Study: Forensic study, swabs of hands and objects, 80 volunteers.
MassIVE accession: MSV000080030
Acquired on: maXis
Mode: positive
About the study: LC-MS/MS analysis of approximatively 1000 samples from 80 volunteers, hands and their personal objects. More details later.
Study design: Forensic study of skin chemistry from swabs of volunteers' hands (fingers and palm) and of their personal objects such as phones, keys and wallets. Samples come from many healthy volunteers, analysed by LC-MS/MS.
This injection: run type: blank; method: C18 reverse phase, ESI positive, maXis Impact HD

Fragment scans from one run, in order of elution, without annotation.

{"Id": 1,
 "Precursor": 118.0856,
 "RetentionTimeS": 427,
 "mz": [117.035, 117.981, 118.004, 118.085],
 "intensity": [20.5, 14.6, 19.2, 100.0]}

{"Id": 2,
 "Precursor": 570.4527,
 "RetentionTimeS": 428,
 "mz": [133.079, 231.903, 372.228, 427.221, 444.083, 533.308, 553.416, 554.431, 555.430, 570.455],
 "intensity": [76.8, 41.6, 48.0, 40.8, 41.6, 44.0, 50.4, 64.8, 48.8, 100.0]}

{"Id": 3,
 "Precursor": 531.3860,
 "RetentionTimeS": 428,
 "mz": [127.147, 193.035, 235.968, 274.051, 286.003, 372.178, 451.182, 488.050, 528.517, 531.386],
 "intensity": [11.0, 8.2, 8.2, 10.7, 8.4, 9.8, 8.7, 9.8, 9.3, 100.0]}

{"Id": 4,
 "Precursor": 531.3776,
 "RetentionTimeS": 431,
 "mz": [173.955, 229.003, 272.946, 305.246, 357.236, 372.845, 385.268, 449.005, 462.103, 488.199],
 "intensity": [68.1, 94.5, 90.3, 63.9, 65.3, 100.0, 65.3, 73.7, 62.5, 84.8]}

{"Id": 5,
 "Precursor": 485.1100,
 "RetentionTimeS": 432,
 "mz": [138.852, 161.097, 207.031, 224.061, 226.058, 289.926, 297.115, 383.079, 407.931, 485.111],
 "intensity": [6.0, 5.7, 5.6, 7.7, 5.4, 5.7, 5.5, 5.6, 6.0, 100.0]}

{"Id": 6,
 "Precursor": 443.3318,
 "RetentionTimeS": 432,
 "mz": [197.225, 225.112, 228.952, 233.046, 302.135, 308.293, 330.700, 416.110, 441.366, 443.326],
 "intensity": [24.9, 27.8, 33.2, 24.4, 24.9, 23.9, 25.9, 25.4, 36.6, 100.0]}

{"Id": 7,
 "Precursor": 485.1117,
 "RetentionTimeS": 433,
 "mz": [136.072, 242.849, 245.097, 252.885, 303.284, 374.929, 381.432, 413.806, 443.371, 485.115],
 "intensity": [9.6, 11.5, 9.2, 9.2, 11.1, 9.4, 9.6, 8.9, 11.6, 100.0]}

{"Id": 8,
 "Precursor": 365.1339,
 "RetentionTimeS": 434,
 "mz": [97.996, 194.037, 236.926, 263.084, 297.102, 306.771, 309.153, 340.919, 341.084, 365.137],
 "intensity": [31.3, 22.9, 25.4, 42.3, 27.4, 25.4, 28.4, 26.9, 24.4, 100.0]}

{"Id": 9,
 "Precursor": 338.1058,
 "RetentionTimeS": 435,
 "mz": [82.943, 135.112, 149.033, 198.944, 205.080, 261.047, 273.980, 275.152, 279.093, 338.104],
 "intensity": [57.6, 49.2, 39.8, 34.7, 54.2, 37.3, 45.8, 45.8, 42.4, 100.0]}

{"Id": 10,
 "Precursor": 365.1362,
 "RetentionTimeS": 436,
 "mz": [80.947, 125.025, 186.048, 224.153, 297.252, 303.184, 306.171, 322.249, 363.254, 365.136],
 "intensity": [33.3, 36.1, 29.9, 40.1, 51.7, 55.1, 34.7, 47.6, 41.5, 100.0]}

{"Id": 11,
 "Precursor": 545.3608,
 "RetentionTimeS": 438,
 "mz": [127.955, 184.884, 186.119, 257.110, 274.041, 387.242, 442.509, 520.032, 524.243, 545.364],
 "intensity": [24.5, 25.0, 28.7, 26.1, 24.5, 29.2, 25.5, 34.6, 26.6, 100.0]}

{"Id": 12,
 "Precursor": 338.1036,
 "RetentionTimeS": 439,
 "mz": [95.083, 179.816, 194.993, 220.817, 277.210, 277.985, 297.116, 303.270, 307.090, 329.195],
 "intensity": [66.2, 69.0, 76.1, 71.8, 63.4, 95.8, 83.1, 71.8, 100.0, 62.0]}

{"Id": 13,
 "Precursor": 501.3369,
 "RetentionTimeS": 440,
 "mz": [151.014, 159.962, 233.174, 251.115, 304.026, 416.869, 456.884, 485.774, 499.385, 501.341],
 "intensity": [26.5, 19.2, 24.8, 22.6, 19.7, 21.4, 18.8, 19.2, 29.5, 100.0]}

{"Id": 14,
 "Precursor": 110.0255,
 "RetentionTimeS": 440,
 "mz": [87.005, 88.009, 95.964, 97.026, 97.045, 98.018, 99.012, 107.016],
 "intensity": [77.0, 100.0, 81.1, 67.6, 63.5, 78.4, 55.4, 86.5]}

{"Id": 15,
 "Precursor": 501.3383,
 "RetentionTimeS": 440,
 "mz": [117.097, 139.007, 168.036, 301.111, 359.137, 371.171, 387.254, 433.258, 488.222, 501.333],
 "intensity": [40.8, 43.8, 39.2, 44.6, 38.5, 38.5, 43.8, 42.3, 41.5, 100.0]}

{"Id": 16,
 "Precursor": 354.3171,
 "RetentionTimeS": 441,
 "mz": [101.041, 117.074, 137.052, 147.082, 311.085, 313.293, 331.303, 332.305, 349.310, 354.320],
 "intensity": [15.1, 32.0, 14.9, 16.4, 14.5, 16.0, 64.2, 42.3, 28.3, 100.0]}

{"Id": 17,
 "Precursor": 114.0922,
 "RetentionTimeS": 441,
 "mz": [96.045, 114.091],
 "intensity": [31.4, 100.0]}

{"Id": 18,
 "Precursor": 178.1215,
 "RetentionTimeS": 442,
 "mz": [119.043, 171.981, 178.119],
 "intensity": [62.5, 67.0, 100.0]}

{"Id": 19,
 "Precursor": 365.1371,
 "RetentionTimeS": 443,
 "mz": [147.114, 181.953, 208.938, 255.100, 259.097, 299.241, 323.195, 348.147, 363.191, 365.133],
 "intensity": [33.9, 26.2, 29.2, 28.6, 23.2, 45.8, 22.6, 22.0, 22.0, 100.0]}

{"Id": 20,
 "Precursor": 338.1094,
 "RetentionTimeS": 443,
 "mz": [125.029, 162.963, 176.968, 211.099, 216.090, 220.018, 270.856, 319.269, 320.304, 331.207],
 "intensity": [94.1, 61.8, 98.5, 69.1, 88.2, 100.0, 77.9, 82.3, 67.6, 64.7]}

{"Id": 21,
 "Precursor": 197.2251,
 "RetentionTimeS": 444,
 "mz": [80.949, 85.102, 111.899, 113.130, 125.958, 127.145, 133.970, 155.176, 169.076, 190.955],
 "intensity": [48.8, 100.0, 52.0, 41.7, 48.8, 40.2, 17.3, 33.9, 26.0, 45.7]}

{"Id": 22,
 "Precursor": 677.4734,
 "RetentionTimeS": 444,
 "mz": [332.971, 345.222, 365.144, 390.786, 481.040, 540.803, 577.071, 583.406, 612.674, 677.472],
 "intensity": [13.8, 14.6, 13.8, 17.6, 15.7, 20.1, 17.4, 15.4, 17.6, 100.0]}

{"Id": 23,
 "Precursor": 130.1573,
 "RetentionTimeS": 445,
 "mz": [78.995, 97.008, 108.960, 111.022, 111.967, 119.015, 130.159],
 "intensity": [22.6, 18.1, 15.4, 42.2, 15.7, 14.2, 100.0]}

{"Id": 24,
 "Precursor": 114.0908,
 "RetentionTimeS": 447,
 "mz": [79.565, 81.085, 102.505, 114.089],
 "intensity": [31.9, 19.1, 20.6, 100.0]}

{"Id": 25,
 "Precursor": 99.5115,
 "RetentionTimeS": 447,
 "mz": [79.018, 87.005, 87.512, 90.524, 91.504, 99.512],
 "intensity": [57.3, 54.5, 72.7, 100.0, 61.8, 18.2]}

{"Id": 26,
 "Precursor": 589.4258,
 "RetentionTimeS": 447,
 "mz": [103.035, 210.850, 247.036, 305.170, 306.898, 313.097, 421.300, 569.265, 570.946, 589.433],
 "intensity": [11.8, 12.9, 14.3, 13.4, 11.6, 16.0, 12.7, 13.1, 12.2, 100.0]}

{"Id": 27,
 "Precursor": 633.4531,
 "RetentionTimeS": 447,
 "mz": [232.985, 259.112, 297.074, 354.023, 473.034, 489.848, 564.443, 595.301, 602.974, 633.454],
 "intensity": [29.4, 23.9, 34.0, 32.0, 25.9, 24.4, 26.9, 24.4, 26.4, 100.0]}

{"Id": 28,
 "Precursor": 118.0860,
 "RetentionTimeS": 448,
 "mz": [102.151, 118.087],
 "intensity": [21.3, 100.0]}

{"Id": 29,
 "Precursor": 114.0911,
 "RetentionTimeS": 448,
 "mz": [93.176, 114.089],
 "intensity": [27.4, 100.0]}

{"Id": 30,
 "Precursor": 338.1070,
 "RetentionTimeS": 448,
 "mz": [152.037, 164.871, 176.851, 205.153, 211.032, 254.880, 279.900, 284.894, 320.281, 321.271],
 "intensity": [73.2, 78.8, 90.1, 59.2, 69.0, 70.4, 100.0, 64.8, 66.2, 62.0]}
